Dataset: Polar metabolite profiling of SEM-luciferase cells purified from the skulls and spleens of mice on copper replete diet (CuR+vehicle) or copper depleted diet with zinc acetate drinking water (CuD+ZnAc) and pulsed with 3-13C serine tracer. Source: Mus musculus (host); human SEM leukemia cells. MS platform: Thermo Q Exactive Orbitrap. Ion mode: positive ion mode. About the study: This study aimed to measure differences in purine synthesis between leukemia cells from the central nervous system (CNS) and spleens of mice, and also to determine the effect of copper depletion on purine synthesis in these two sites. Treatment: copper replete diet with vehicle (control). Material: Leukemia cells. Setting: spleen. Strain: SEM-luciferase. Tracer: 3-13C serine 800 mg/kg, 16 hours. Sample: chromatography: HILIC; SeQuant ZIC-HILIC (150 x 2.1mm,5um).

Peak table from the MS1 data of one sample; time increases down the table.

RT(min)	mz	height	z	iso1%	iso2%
7.35	217.079	9.4e5	-	-	-
7.35	158.165	6.7e5	-	-	-
7.35	308.122	5.9e5	-	-	-
7.35	225.069	5.6e5	-	-	-
7.35	237.103	5.3e5	-	-	-
7.35	239.135	4.5e5	-	-	-
7.35	330.116	4.5e5	-	-	-
7.35	250.982	4.2e5	-	-	-
7.35	229.114	4.0e5	-	-	-
7.35	177.086	3.0e5	-	-	-
7.35	170.117	2.8e5	-	-	-
7.35	89.107	2.8e5	-	-	-
7.35	262.084	2.6e5	-	-	-
7.35	198.184	2.5e5	-	-	-
7.35	169.169	2.3e5	-	-	-
7.35	275.127	2.2e5	-	-	-
7.35	374.137	2.2e5	-	-	-
7.35	137.065	2.1e5	-	-	-
7.37	231.094	1.6e6	-	-	-
7.37	232.038	1.4e6	-	-	-
7.37	219.094	1.4e6	-	-	-
7.37	189.086	9.4e5	-	-	-
7.37	168.068	9.1e5	-	-	-
7.37	348.054	9.1e5	-	-	-
7.37	291.059	7.8e5	-	-	-
7.37	250.086	7.7e5	-	-	-
7.37	214.030	7.6e5	-	-	-
7.37	227.099	7.5e5	-	-	-
7.37	202.034	6.4e5	-	-	-
7.37	245.107	5.8e5	-	-	-
7.37	396.373	5.2e5	-	-	-
7.37	190.034	5.2e5	-	-	-
7.37	236.145	4.9e5	-	-	-
7.37	260.164	4.8e5	-	-	-
7.37	220.079	4.5e5	-	-	-
7.37	346.108	4.3e5	-	-	-
7.37	413.983	4.3e5	-	-	-
7.37	317.168	3.8e5	-	-	-
7.37	145.169	3.7e5	-	-	-
7.37	314.073	3.7e5	-	-	-
7.37	344.986	3.6e5	-	-	-
7.37	171.076	3.4e5	-	-	-
7.37	397.052	3.3e5	-	-	-
7.37	232.077	3.1e5	-	-	-
7.37	713.996	3.0e5	-	-	-
7.37	144.029	2.7e5	-	-	-
7.37	373.189	2.4e5	-	-	-
7.37	358.351	2.3e5	-	-	-
7.37	87.091	2.3e5	-	-	-
7.37	383.380	2.2e5	-	-	-
7.37	344.092	2.1e5	-	-	-
7.37	128.034	1.7e5	-	-	-
7.37	136.039	1.6e5	-	-	-
7.39	307.054	7.0e5	-	-	-
7.39	336.312	6.7e5	-	-	-
7.39	115.039	5.3e5	-	-	-
7.39	261.053	4.8e5	-	-	-
7.39	232.087	4.3e5	-	-	-
7.39	293.075	3.4e5	-	-	-
7.39	366.097	3.4e5	-	-	-
7.39	192.086	3.1e5	-	-	-
7.39	208.043	3.1e5	-	-	-
7.39	301.041	3.0e5	-	-	-
7.39	166.070	2.8e5	-	-	-
7.39	143.033	2.4e5	-	-	-
7.39	160.180	1.5e5	-	-	-
7.41	283.040	1.4e6	-	-	-
7.41	209.075	1.0e6	-	-	-
7.41	244.185	1.0e6	-	-	-
7.41	248.107	6.8e5	-	-	-
7.41	146.044	5.9e5	-	-	-
7.41	202.070	5.5e5	-	-	-
7.41	156.029	4.8e5	-	-	-
7.41	328.100	4.3e5	-	-	-
7.41	219.131	4.1e5	-	-	-
7.41	112.039	3.3e5	-	-	-
7.41	168.076	3.2e5	-	-	-
7.41	430.204	3.1e5	-	-	-
7.41	194.084	2.6e5	-	-	-
7.41	243.043	2.3e5	-	-	-
7.41	201.086	2.3e5	-	-	-
7.41	142.049	2.0e5	-	-	-
7.41	165.018	1.8e5	-	-	-
7.43	345.030	9.3e5	-	-	-
7.43	122.096	9.2e5	-	-	-
7.43	81.033	5.2e5	-	-	-
7.43	128.070	4.1e5	-	-	-
7.43	872.051	3.1e5	-	-	-
7.43	179.063	2.6e5	-	-	-
7.43	116.143	2.4e5	-	-	-
7.45	210.059	8.5e5	-	-	-
7.45	172.132	6.8e5	-	-	-
7.45	86.096	4.6e5	-	-	-
7.45	445.028	3.6e5	-	-	-
7.45	198.148	3.4e5	-	-	-
7.45	118.122	2.5e5	-	-	-
7.45	202.100	2.1e5	-	-	-
7.47	207.075	7.3e5	-	-	-
7.47	247.088	3.4e5	-	-	-
7.47	150.026	3.1e5	-	-	-
